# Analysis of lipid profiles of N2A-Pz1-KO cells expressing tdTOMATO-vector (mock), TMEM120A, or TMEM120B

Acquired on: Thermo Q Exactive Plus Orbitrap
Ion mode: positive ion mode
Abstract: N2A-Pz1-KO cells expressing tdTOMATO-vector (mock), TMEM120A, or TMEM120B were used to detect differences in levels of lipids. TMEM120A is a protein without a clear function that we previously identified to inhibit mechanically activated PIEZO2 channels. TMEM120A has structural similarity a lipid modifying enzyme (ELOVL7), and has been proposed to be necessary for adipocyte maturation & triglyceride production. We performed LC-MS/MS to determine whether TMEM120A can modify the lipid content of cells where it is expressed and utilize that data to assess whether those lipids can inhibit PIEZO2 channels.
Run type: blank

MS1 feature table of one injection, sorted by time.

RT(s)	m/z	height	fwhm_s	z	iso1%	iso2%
369	553.893	4.7e4	42	-	-	-
372	316.175	4.3e4	15	1	17	-
372	349.178	2.5e4	22	-	-	-
375	519.319	3.1e4	14	-	-	-
375	338.157	2.2e4	12	-	-	-
377	443.275	2.7e4	13	-	-	-
379	363.194	2.1e4	20	-	-	-
380	330.191	5.6e4	15	-	-	-
382	339.111	1.4e4	6	-	-	-
384	342.263	2.0e4	19	-	-	-
384	314.159	3.8e4	12	1	20	-
384	506.202	1.4e4	23	-	-	-
388	339.111	1.5e4	9	-	-	-
389	447.269	2.0e4	12	-	-	-
389	311.185	1.4e4	4	-	-	-
391	427.163	1.4e4	8	-	-	-
392	441.130	2.6e4	13	-	-	-
393	448.232	4.3e4	13	1	31	-
393	391.191	2.2e4	20	-	-	-
393	769.303	1.6e4	27	-	-	-
394	383.167	1.5e4	8	-	-	-
394	416.955	1.3e4	62	-	-	-
395	378.212	4.3e4	10	-	-	-
395	501.284	2.5e4	11	-	-	-
395	534.928	1.7e4	53	-	-	-
395	606.290	1.3e4	5	-	-	-
395	426.139	2.8e4	11	-	-	-
395	429.206	1.7e4	11	-	-	-
395	472.269	1.7e4	13	-	-	-
396	413.176	3.3e4	11	-	-	-
396	395.246	2.3e4	50	-	-	-
396	339.111	2.3e4	10	-	-	-
396	436.196	1.8e4	11	-	-	-
396	419.045	1.3e4	15	-	-	-
396	446.238	5.8e4	38	-	-	-
396	369.169	5.5e4	10	-	-	-
396	458.234	3.5e4	11	1	39	-
396	486.284	3.1e4	10	-	-	-
396	476.244	3.0e4	8	-	-	-
396	442.258	2.2e4	10	-	-	-
396	533.335	2.2e4	8	-	-	-
396	490.279	2.1e4	12	-	-	-
396	518.291	2.0e4	12	-	-	-
396	431.206	1.9e4	8	-	-	-
396	647.282	1.7e4	12	-	-	-
396	486.265	1.6e4	12	-	-	-
396	447.217	1.6e4	13	-	-	-
396	791.382	1.4e4	5	-	-	-
397	514.296	2.4e4	11	1	43	-
397	453.168	2.4e4	12	-	-	-
397	723.276	1.8e4	10	-	-	-
398	790.378	1.8e4	9	-	-	-
398	370.172	1.5e4	7	-	-	-
398	476.264	1.4e4	9	-	-	-
398	330.189	1.7e4	4	-	-	-
398	447.241	1.6e4	37	-	-	-
398	346.258	1.6e4	11	-	-	-
398	317.129	1.5e4	23	-	-	-
398	508.254	1.4e4	6	-	-	-
399	348.274	1.9e4	14	-	-	-
399	311.184	1.9e4	7	-	-	-
399	352.944	1.7e4	49	-	-	-
400	435.158	3.7e4	11	-	-	-
400	398.980	2.0e4	28	-	-	-
400	304.175	1.4e4	21	-	-	-
400	518.946	1.4e4	40	-	-	-
401	490.866	1.7e4	53	-	-	-
401	407.214	1.4e4	13	-	-	-
402	347.217	4.4e4	12	-	-	-
402	375.248	2.6e4	10	-	-	-
402	355.943	2.2e4	21	-	-	-
402	305.159	4.6e4	25	-	-	-
402	334.155	1.9e4	22	-	-	-
403	332.957	3.0e4	48	-	-	-
403	308.206	2.5e4	17	-	-	-
403	360.201	2.1e4	13	-	-	-
403	499.284	2.1e4	13	-	-	-
403	321.190	1.3e4	5	-	-	-
403	313.162	1.5e4	17	-	-	-
404	466.175	3.6e4	12	-	-	-
404	381.217	2.1e4	37	-	-	-
404	404.283	2.0e4	11	-	-	-
404	449.148	1.5e4	13	-	-	-
404	350.941	1.5e4	46	-	-	-
405	366.284	1.5e4	11	-	-	-
405	311.184	1.7e4	11	-	-	-
406	764.348	2.2e4	33	1	59	-
406	491.267	1.3e4	21	-	-	-
407	558.421	1.5e4	35	-	-	-
407	301.164	1.5e4	38	-	-	-
407	517.211	1.5e4	36	-	-	-
408	436.942	5.6e4	59	-	-	-
408	534.290	3.2e4	23	-	-	-
408	508.286	1.8e4	11	-	-	-
408	402.213	2.4e4	38	-	-	-
409	516.208	4.9e4	48	-	-	-
409	339.111	2.3e4	6	-	-	-
409	502.264	1.8e4	19	-	-	-
409	361.974	1.4e4	21	-	-	-
409	317.016	5.1e4	69	-	-	-
409	362.217	1.4e4	10	-	-	-
410	556.874	1.3e4	21	-	-	-
411	374.907	2.4e4	61	-	-	-
411	451.193	1.5e4	43	-	-	-
412	311.184	1.7e4	8	-	-	-
412	429.998	1.5e4	50	-	-	-
412	495.219	1.4e4	42	-	-	-
413	334.155	1.9e4	4	-	-	-
413	344.205	1.7e4	3	-	-	-
415	490.264	4.4e4	44	-	-	-
415	309.972	1.4e4	51	-	-	-
415	373.164	2.6e4	15	-	-	-
415	334.155	2.2e4	3	-	-	-
416	338.962	2.8e4	52	-	-	-
416	317.129	1.7e4	11	-	-	-
416	449.257	2.0e4	26	-	-	-
417	368.916	2.3e4	52	-	-	-
417	332.968	4.0e4	55	-	-	-
417	366.977	3.7e4	52	-	-	-
417	368.977	2.7e4	56	-	-	-
418	395.146	2.5e4	22	-	-	-
418	317.129	2.0e4	3	-	-	-
418	314.305	1.9e4	17	-	-	-
418	311.185	1.9e4	6	-	-	-
419	334.155	2.4e4	5	-	-	-
419	462.305	2.3e4	45	-	-	-
419	420.258	1.4e4	57	-	-	-
419	516.316	1.3e4	17	-	-	-
420	344.206	2.1e4	10	-	-	-
420	323.221	1.3e4	13	-	-	-
420	381.130	1.3e4	43	-	-	-
420	348.941	3.3e4	50	-	-	-
420	429.280	1.6e4	51	-	-	-
421	355.153	2.0e4	13	-	-	-
421	428.337	1.7e4	20	-	-	-
421	400.305	1.3e4	21	-	-	-
421	464.908	1.4e4	27	-	-	-
421	372.237	1.4e4	6	-	-	-
422	374.217	1.9e4	17	-	-	-
422	358.342	3.8e4	31	-	-	-
422	321.227	3.1e4	43	-	-	-
422	349.970	3.0e4	54	-	-	-
422	476.321	1.6e4	62	-	-	-
423	311.185	2.0e4	5	-	-	-
423	401.185	3.5e4	23	-	-	-
423	344.327	2.8e4	29	-	-	-
423	334.155	2.5e4	5	-	-	-
423	616.462	1.8e4	41	-	-	-
423	478.337	1.7e4	47	-	-	-
423	837.272	1.4e4	19	-	-	-
424	413.216	4.5e4	39	1	21	-
424	404.178	2.8e4	13	-	-	-
424	317.129	2.6e4	7	-	-	-
424	316.265	2.5e4	27	-	-	-
424	334.275	2.5e4	32	-	-	-
425	411.024	3.3e4	53	-	-	-
425	396.295	2.8e4	60	-	-	-
425	464.321	2.0e4	49	-	-	-
425	500.321	2.0e4	32	-	-	-
425	362.232	1.9e4	45	-	-	-
425	832.316	1.8e4	17	1	44	-
425	377.216	1.8e4	42	-	-	-
425	435.198	1.6e4	40	-	-	-
425	333.166	1.4e4	44	-	-	-
425	452.915	4.8e4	66	-	-	-
425	311.185	1.6e4	3	-	-	-
425	514.337	1.6e4	45	-	-	-
425	441.130	1.4e4	10	-	-	-
426	334.156	2.9e4	4	-	-	-
426	399.198	5.9e4	56	-	-	-
426	352.984	2.7e4	20	-	-	-
426	306.919	2.4e4	54	-	-	-
426	344.206	1.9e4	6	-	-	-
426	544.873	1.9e4	40	-	-	-
426	660.369	1.6e4	10	-	-	-
426	353.942	1.4e4	3	-	-	-
427	407.008	3.8e4	66	-	-	-
427	429.131	1.6e4	16	-	-	-
427	425.175	1.5e4	21	-	-	-
427	478.865	1.4e4	52	-	-	-
427	341.194	1.3e4	73	-	-	-
427	409.024	4.4e4	68	-	-	-
427	311.184	2.3e4	4	-	-	-
427	323.182	1.4e4	23	-	-	-
427	370.201	1.4e4	36	-	-	-
428	312.252	1.4e4	13	-	-	-
429	372.065	4.3e4	26	-	-	-
429	332.999	2.6e4	49	-	-	-
429	371.915	2.4e4	23	-	-	-
429	332.243	1.9e4	88	-	-	-
429	502.243	1.6e4	34	-	-	-
429	386.907	5.2e4	67	-	-	-
429	317.129	2.9e4	10	-	-	-
429	311.185	2.4e4	7	-	-	-
429	429.062	2.1e4	39	-	-	-
429	468.910	1.4e4	58	-	-	-
430	346.222	4.1e4	13	-	-	-
430	346.971	3.7e4	60	-	-	-
430	344.206	2.4e4	7	-	-	-
430	418.698	2.1e4	13	-	-	-
430	431.246	2.0e4	27	-	-	-
430	400.097	1.7e4	37	-	-	-
430	418.106	3.9e4	35	-	-	-
431	347.969	3.4e4	50	-	-	-
431	401.159	2.1e4	18	-	-	-
431	390.190	1.4e4	7	-	-	-
431	418.196	4.5e4	14	-	-	-
431	374.062	3.6e4	36	-	-	-
431	528.901	2.0e4	36	-	-	-
432	432.122	2.3e4	19	-	-	-
432	454.915	2.3e4	61	-	-	-
432	402.094	1.4e4	26	-	-	-
432	371.204	1.4e4	29	-	-	-
432	311.221	1.4e4	16	-	-	-
433	307.151	5.9e4	51	-	-	-
433	376.059	1.6e4	21	-	-	-
433	338.201	1.4e4	32	-	-	-
433	308.251	4.2e4	54	-	-	-
433	352.962	3.6e4	64	-	-	-
433	823.314	1.8e4	16	-	-	-
433	340.969	1.4e4	77	-	-	-
434	320.279	1.7e4	57	-	-	-
434	538.337	1.6e4	15	-	-	-
434	323.221	1.5e4	6	-	-	-
435	369.915	2.1e4	60	-	-	-
435	370.948	1.9e4	68	-	-	-
435	674.504	1.7e4	31	-	-	-
435	818.358	3.7e4	18	1	49	-
435	407.044	3.1e4	60	-	-	-
435	317.129	2.8e4	2	-	-	-
435	372.274	2.4e4	75	-	-	-
435	311.185	1.9e4	18	-	-	-
435	410.238	1.5e4	2	-	-	-
436	370.331	3.5e4	37	-	-	-
436	375.307	2.5e4	34	-	-	-
436	344.205	2.4e4	5	-	-	-
436	303.199	1.7e4	19	-	-	-
436	328.321	1.4e4	41	-	-	-
436	319.175	1.3e4	11	-	-	-
436	402.191	1.6e4	27	-	-	-
436	346.128	1.4e4	17	-	-	-
437	423.141	3.6e4	17	-	-	-
437	334.156	2.9e4	22	-	-	-
437	325.200	1.4e4	9	-	-	-
438	309.203	1.8e4	30	-	-	-
438	382.331	1.4e4	17	-	-	-
438	389.215	3.8e4	38	-	-	-
438	372.347	2.7e4	32	-	-	-
438	652.223	1.4e4	27	-	-	-
439	388.269	2.0e4	53	-	-	-
439	419.107	1.3e4	43	-	-	-
439	390.284	1.3e4	10	-	-	-
439	390.923	1.6e4	65	-	-	-
439	354.248	1.4e4	33	-	-	-
440	344.206	2.2e4	5	-	-	-
440	361.342	1.8e4	53	-	-	-
440	353.078	5.5e4	49	-	-	-
441	310.271	5.3e4	39	-	-	-
441	376.304	5.3e4	50	1	24	-
441	363.177	2.3e4	47	-	-	-
441	311.221	1.7e4	5	-	-	-
441	345.226	1.4e4	19	-	-	-
441	355.288	4.5e4	46	-	-	-
441	502.315	2.9e4	15	-	-	-
442	339.111	3.0e4	34	-	-	-
442	317.129	2.9e4	4	-	-	-
442	415.211	2.9e4	13	1	26	-
442	455.274	2.0e4	11	-	-	-
442	516.331	1.7e4	9	-	-	-
443	346.164	4.4e4	43	1	25	-
443	565.341	1.7e4	23	-	-	-
443	651.219	3.1e4	26	-	-	-
443	344.205	1.7e4	6	-	-	-
443	311.221	1.6e4	3	-	-	-
443	404.300	1.4e4	30	-	-	-
444	301.284	3.0e4	13	-	-	-
444	306.227	1.7e4	58	-	-	-
444	309.205	1.5e4	8	-	-	-
444	413.249	1.4e4	24	-	-	-
445	564.337	4.4e4	29	-	-	-
445	311.220	1.3e4	11	-	-	-
445	307.267	1.6e4	28	-	-	-
445	432.927	1.4e4	50	-	-	-
446	394.352	1.8e4	37	-	-	-
446	359.240	1.8e4	39	-	-	-
446	344.205	1.8e4	13	-	-	-
447	317.129	2.2e4	8	-	-	-
447	382.279	1.3e4	6	-	-	-
447	556.275	2.5e4	18	-	-	-
447	410.193	1.8e4	14	-	-	-
448	330.233	1.4e4	18	-	-	-
448	317.172	4.3e4	38	1	24	-
449	325.277	3.6e4	39	-	-	-
449	309.205	1.8e4	7	-	-	-
449	490.279	1.6e4	12	-	-	-
449	368.315	1.6e4	60	-	-	-
450	331.186	2.7e4	13	-	-	-
451	886.327	1.9e4	17	-	-	-
451	428.300	1.7e4	64	-	-	-
451	389.172	1.7e4	30	-	-	-
451	384.347	2.9e4	20	-	-	-
451	891.282	1.3e4	15	-	-	-
452	339.111	1.6e4	10	-	-	-
452	334.155	1.4e4	8	-	-	-
452	452.180	2.9e4	15	-	-	-
452	479.195	2.5e4	12	-	-	-
452	309.148	2.2e4	17	-	-	-
453	367.190	5.4e4	25	1	26	-
453	398.362	2.4e4	20	-	-	-
453	464.196	1.6e4	9	-	-	-
454	472.254	1.5e4	24	-	-	-
454	309.206	2.4e4	5	-	-	-
454	452.682	1.9e4	10	-	-	-
454	412.305	1.5e4	19	-	-	-
455	336.157	3.6e4	11	-	-	-
455	359.225	1.9e4	44	-	-	-
455	367.245	1.6e4	30	-	-	-
457	424.363	2.6e4	39	-	-	-
457	433.218	1.5e4	36	-	-	-
457	311.221	1.7e4	10	-	-	-
457	362.290	1.5e4	20	-	-	-
458	309.206	2.5e4	5	-	-	-
458	357.238	2.2e4	48	-	-	-
458	377.166	2.2e4	15	-	-	-
458	435.104	1.4e4	28	-	-	-
458	331.120	1.4e4	23	-	-	-
459	344.206	1.5e4	18	-	-	-
459	386.196	1.9e4	12	-	-	-
460	443.275	2.2e4	15	-	-	-
460	433.254	3.4e4	11	-	-	-
460	425.148	2.6e4	9	-	-	-
460	418.909	1.5e4	10	-	-	-
461	365.277	5.6e4	22	-	-	-
461	411.243	1.7e4	17	-	-	-
461	344.315	1.4e4	31	-	-	-
461	432.222	5.2e4	23	-	-	-
461	380.300	3.9e4	53	-	-	-
461	360.237	2.1e4	44	-	-	-
461	435.171	1.7e4	11	-	-	-
461	514.310	1.7e4	9	-	-	-
461	427.267	1.5e4	17	-	-	-
462	351.195	2.4e4	18	-	-	-
462	309.205	2.3e4	6	-	-	-
462	400.305	1.6e4	49	-	-	-
462	460.282	2.8e4	16	1	37	-
462	321.246	2.5e4	27	-	-	-
462	447.225	1.7e4	8	-	-	-
463	365.289	5.2e4	37	1	18	-
463	303.272	2.4e4	19	-	-	-
463	353.292	2.3e4	12	-	-	-
463	316.154	1.8e4	24	-	-	-
463	500.294	1.7e4	10	-	-	-
463	430.149	1.4e4	33	-	-	-
463	444.331	1.4e4	18	-	-	-
463	339.276	1.9e4	10	-	-	-
463	340.284	1.6e4	76	-	-	-
463	311.184	1.4e4	9	-	-	-
464	454.295	1.9e4	12	-	-	-
464	459.293	1.8e4	11	-	-	-
464	311.221	2.0e4	8	-	-	-
464	354.227	1.5e4	13	-	-	-
465	426.263	3.6e4	23	-	-	-
465	342.169	1.4e4	17	-	-	-
465	489.209	3.6e4	13	1	36	-
465	306.235	3.2e4	31	-	-	-
465	418.235	2.4e4	9	-	-	-
465	617.979	1.5e4	77	-	-	-
465	331.130	1.3e4	10	-	-	-
466	387.271	5.4e4	40	1	22	-
466	388.305	1.5e4	38	-	-	-
466	319.226	1.5e4	8	-	-	-
466	367.288	1.8e4	22	-	-	-
466	402.357	1.7e4	21	-	-	-
466	313.198	1.4e4	6	-	-	-
467	373.177	3.2e4	12	-	-	-
467	337.234	3.1e4	31	-	-	-
467	333.282	2.0e4	15	-	-	-
467	485.087	1.9e4	15	-	-	-
467	356.242	1.4e4	73	-	-	-
467	371.239	2.7e4	37	-	-	-
467	330.280	2.3e4	16	-	-	-
467	349.258	2.3e4	25	-	-	-
467	326.266	1.8e4	14	-	-	-
467	454.915	1.5e4	7	-	-	-
467	347.182	1.5e4	7	-	-	-
467	446.238	1.4e4	4	-	-	-
467	338.201	1.3e4	8	-	-	-
468	396.927	4.1e4	32	-	-	-
468	463.142	4.1e4	13	-	-	-
468	442.375	2.8e4	16	-	-	-
468	394.930	2.7e4	30	-	-	-
468	398.924	2.6e4	27	-	-	-
468	335.218	2.2e4	31	-	-	-
468	583.921	1.7e4	16	-	-	-
468	416.336	1.6e4	33	-	-	-
468	408.347	1.4e4	23	-	-	-
468	512.285	1.5e4	13	-	-	-
468	347.294	1.4e4	10	-	-	-
468	427.356	1.3e4	5	-	-	-
469	348.291	3.9e4	16	-	-	-
